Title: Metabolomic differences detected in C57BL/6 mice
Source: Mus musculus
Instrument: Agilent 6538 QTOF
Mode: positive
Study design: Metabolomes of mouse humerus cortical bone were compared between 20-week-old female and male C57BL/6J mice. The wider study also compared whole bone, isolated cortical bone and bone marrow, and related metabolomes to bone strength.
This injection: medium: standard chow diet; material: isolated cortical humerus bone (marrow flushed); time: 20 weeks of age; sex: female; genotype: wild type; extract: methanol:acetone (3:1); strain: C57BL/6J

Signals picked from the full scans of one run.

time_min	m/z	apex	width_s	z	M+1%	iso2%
13.69	141.957	2.3e3	15	-	-	-
13.72	150.123	2.7e3	40	-	-	-
13.72	129.917	1.6e3	22	-	-	-
13.72	296.882	1.6e3	10	-	-	-
13.72	298.875	1.5e3	41	-	-	-
13.72	176.889	1.4e3	63	-	-	-
13.74	166.128	1.6e3	42	-	-	-
13.76	296.888	1.5e3	16	-	-	-
13.78	102.940	3.7e3	25	-	-	-
13.78	107.947	2.6e3	72	-	-	-
13.78	295.188	2.2e3	11	-	-	-
13.83	193.923	3.0e3	27	-	-	-
13.83	183.971	1.5e3	20	-	-	-
13.85	197.910	1.8e3	14	-	-	-
13.85	200.896	1.5e3	19	-	-	-
13.85	99.998	1.4e3	12	-	-	-
13.90	184.883	4.0e3	16	-	-	-
13.90	318.865	1.7e3	16	-	-	-
13.92	164.925	2.5e3	67	-	-	-
13.92	111.940	1.7e3	20	-	-	-
13.94	110.067	1.6e3	63	-	-	-
13.94	245.847	1.5e3	10	-	-	-
13.94	202.848	1.3e3	12	-	-	-
13.97	296.882	2.1e3	14	-	-	-
13.97	148.110	1.6e3	54	-	-	-
13.99	138.097	7.9e3	38	-	-	-
13.99	226.896	2.6e3	116	-	-	-
13.99	297.164	1.3e3	8	-	-	-
14.03	137.106	3.3e3	52	-	-	-
14.06	138.101	7.6e3	20	-	-	-
14.06	285.271	1.9e3	16	-	-	-
14.06	245.095	1.7e3	18	-	-	-
14.06	198.905	1.5e3	34	-	-	-
14.10	266.886	2.7e3	63	-	-	-
14.10	246.900	2.6e3	65	-	-	-
14.10	238.868	1.4e3	14	-	-	-
14.10	186.879	1.4e3	54	-	-	-
14.10	316.819	1.3e3	16	-	-	-
14.13	217.103	3.9e3	48	-	-	-
14.15	204.884	2.0e3	8	-	-	-
